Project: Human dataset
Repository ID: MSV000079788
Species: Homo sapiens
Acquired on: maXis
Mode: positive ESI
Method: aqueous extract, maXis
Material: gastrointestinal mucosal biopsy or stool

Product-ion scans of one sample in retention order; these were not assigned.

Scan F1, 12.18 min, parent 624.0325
477.989 (5), 540.005 (13), 558.014 (6), 622.029 (100)

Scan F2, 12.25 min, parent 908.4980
104.109 (14), 212.112 (8), 283.011 (13), 305.975 (100), 306.979 (20), 500.798 (8), 503.208 (9), 519.257 (10), 628.532 (11), 908.499 (29)

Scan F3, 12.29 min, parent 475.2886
102.091 (20), 134.980 (15), 251.048 (58), 252.049 (26), 307.109 (100), 308.114 (14), 309.110 (17), 363.167 (38), 364.174 (25), 365.184 (16)

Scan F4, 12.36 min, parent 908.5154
184.076 (20), 204.091 (13), 283.025 (18), 303.988 (17), 305.983 (100), 306.020 (14), 306.982 (27), 307.980 (24), 782.560 (13), 908.515 (37)

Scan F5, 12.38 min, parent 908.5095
97.941 (10), 159.093 (10), 184.070 (15), 262.963 (10), 283.022 (14), 303.988 (14), 305.981 (100), 387.170 (13), 506.352 (12), 908.518 (49)

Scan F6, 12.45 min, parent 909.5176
184.075 (16), 186.014 (11), 242.912 (13), 283.024 (26), 289.984 (19), 303.983 (11), 305.982 (100), 306.987 (16), 651.340 (13), 909.519 (29)

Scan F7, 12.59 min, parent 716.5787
184.077 (26), 252.275 (24), 264.272 (100), 265.277 (16), 282.283 (19), 518.504 (24), 519.502 (17), 536.515 (21), 537.514 (13), 538.527 (7)

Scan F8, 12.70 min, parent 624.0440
477.998 (5), 540.015 (12), 558.026 (4), 622.041 (100)

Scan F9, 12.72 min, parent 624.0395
475.999 (4), 477.993 (5), 540.011 (14), 558.021 (4), 622.036 (100)

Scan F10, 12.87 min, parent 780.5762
146.982 (23), 184.073 (100), 185.077 (12), 361.273 (7), 362.270 (5), 389.305 (8), 392.284 (5), 577.505 (7), 599.505 (8), 723.492 (10)

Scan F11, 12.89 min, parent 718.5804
184.073 (100), 185.078 (12), 252.267 (12), 264.269 (49), 265.274 (12), 282.281 (15), 518.486 (24), 536.505 (12), 538.518 (18), 539.525 (17)

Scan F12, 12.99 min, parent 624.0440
477.996 (5), 540.014 (11), 622.039 (100)

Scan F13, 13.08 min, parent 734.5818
109.034 (7), 147.910 (7), 164.010 (7), 184.076 (100), 185.083 (12), 204.089 (7), 300.290 (11), 312.330 (7), 340.301 (10), 354.706 (8)

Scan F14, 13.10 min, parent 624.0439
393.975 (4), 477.997 (6), 540.015 (15), 558.024 (5), 622.040 (100)

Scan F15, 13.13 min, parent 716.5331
184.076 (40), 263.247 (13), 264.271 (11), 306.286 (8), 315.284 (9), 538.524 (12), 575.511 (100), 576.514 (46), 577.519 (17), 578.522 (14)

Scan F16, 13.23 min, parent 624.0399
477.994 (5), 540.013 (12), 622.036 (100)

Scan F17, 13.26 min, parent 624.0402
393.974 (4), 477.993 (5), 540.011 (14), 558.022 (4), 622.036 (100)

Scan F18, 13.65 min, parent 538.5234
252.270 (12), 264.271 (100), 265.274 (18), 282.281 (15)

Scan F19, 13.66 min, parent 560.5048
264.270 (5), 287.155 (4), 309.771 (5), 310.157 (4), 310.272 (4), 498.168 (5), 557.401 (4), 557.472 (5), 558.467 (4), 560.505 (100)

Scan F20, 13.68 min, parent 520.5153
252.271 (18), 253.275 (6), 256.271 (7), 264.272 (100), 265.274 (42), 266.278 (4), 282.281 (27), 283.287 (9), 284.297 (4)

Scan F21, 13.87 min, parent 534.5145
252.263 (12), 264.263 (100), 282.272 (12)

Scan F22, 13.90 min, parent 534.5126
252.263 (18), 264.264 (100), 282.274 (18)

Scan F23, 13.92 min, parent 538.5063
252.261 (16), 256.258 (4), 264.263 (100), 265.266 (25), 282.273 (22), 284.288 (6)

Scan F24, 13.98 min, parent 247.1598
95.102 (9), 124.084 (100), 125.088 (7), 148.085 (23), 149.091 (10), 161.102 (9), 165.109 (12), 175.070 (7), 210.093 (6), 245.125 (7)

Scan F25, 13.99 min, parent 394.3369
134.092 (15), 135.097 (9), 138.124 (9), 145.018 (10), 158.993 (12), 199.889 (10), 203.026 (10), 323.245 (10), 349.179 (10), 394.337 (100)

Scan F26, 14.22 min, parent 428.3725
119.086 (8), 148.012 (6), 158.967 (6), 163.078 (7), 174.013 (6), 175.103 (7), 234.184 (8), 255.112 (5), 263.153 (6), 428.377 (100)

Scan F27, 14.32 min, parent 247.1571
124.083 (100), 125.086 (17), 148.084 (17), 149.085 (17), 165.109 (16), 166.089 (8), 188.073 (8), 192.096 (8), 206.024 (9), 245.128 (8)

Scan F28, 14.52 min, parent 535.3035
223.123 (10), 229.188 (10), 323.213 (9), 376.215 (10), 404.259 (11), 449.193 (9), 532.371 (10), 533.308 (12), 533.359 (12), 535.308 (100)

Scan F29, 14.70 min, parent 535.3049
126.028 (12), 159.966 (15), 229.074 (12), 245.078 (12), 315.138 (11), 328.697 (11), 355.193 (11), 533.359 (12), 533.466 (13), 535.306 (100)

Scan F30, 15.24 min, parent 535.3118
126.025 (12), 205.074 (13), 301.202 (14), 355.238 (15), 371.201 (14), 465.118 (14), 533.336 (15), 533.367 (12), 533.477 (16), 535.310 (100)

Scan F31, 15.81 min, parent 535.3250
179.071 (11), 184.984 (12), 198.127 (13), 230.984 (10), 231.138 (9), 296.159 (9), 301.211 (24), 433.097 (12), 533.329 (19), 535.326 (100)

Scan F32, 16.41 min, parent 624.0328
477.987 (5), 540.005 (12), 558.016 (5), 622.028 (100)

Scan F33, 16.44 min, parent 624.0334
477.987 (5), 540.005 (12), 558.014 (4), 622.029 (100)

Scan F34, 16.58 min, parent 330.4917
156.867 (24), 172.860 (55), 190.872 (100), 200.866 (31), 202.872 (27), 208.882 (91), 226.891 (52), 236.878 (23), 246.861 (24), 264.876 (34)

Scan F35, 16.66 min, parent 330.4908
144.863 (23), 172.860 (87), 190.872 (100), 200.866 (21), 201.867 (26), 202.872 (39), 208.882 (92), 226.893 (63), 246.863 (46), 264.873 (33)

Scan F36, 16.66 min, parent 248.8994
66.916 (13), 113.965 (20), 115.958 (100), 124.085 (19), 156.889 (13), 172.861 (14), 192.910 (14), 201.876 (12), 203.937 (13), 215.853 (14)

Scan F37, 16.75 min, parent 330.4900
172.861 (44), 190.872 (100), 200.866 (31), 201.863 (20), 202.871 (25), 208.882 (51), 218.867 (49), 226.892 (41), 236.879 (28), 246.863 (21)

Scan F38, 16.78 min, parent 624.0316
477.987 (4), 540.004 (12), 622.029 (100)

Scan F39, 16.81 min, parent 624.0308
477.987 (5), 540.005 (12), 558.014 (4), 622.029 (100)

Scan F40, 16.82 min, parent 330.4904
172.861 (100), 190.872 (62), 200.867 (18), 202.873 (25), 208.880 (51), 220.880 (17), 226.893 (46), 236.877 (23), 246.864 (17), 264.875 (33)

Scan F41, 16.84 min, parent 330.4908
172.861 (64), 190.872 (100), 200.866 (47), 202.872 (26), 208.883 (86), 218.864 (30), 226.893 (85), 246.863 (53), 264.872 (54), 282.882 (37)
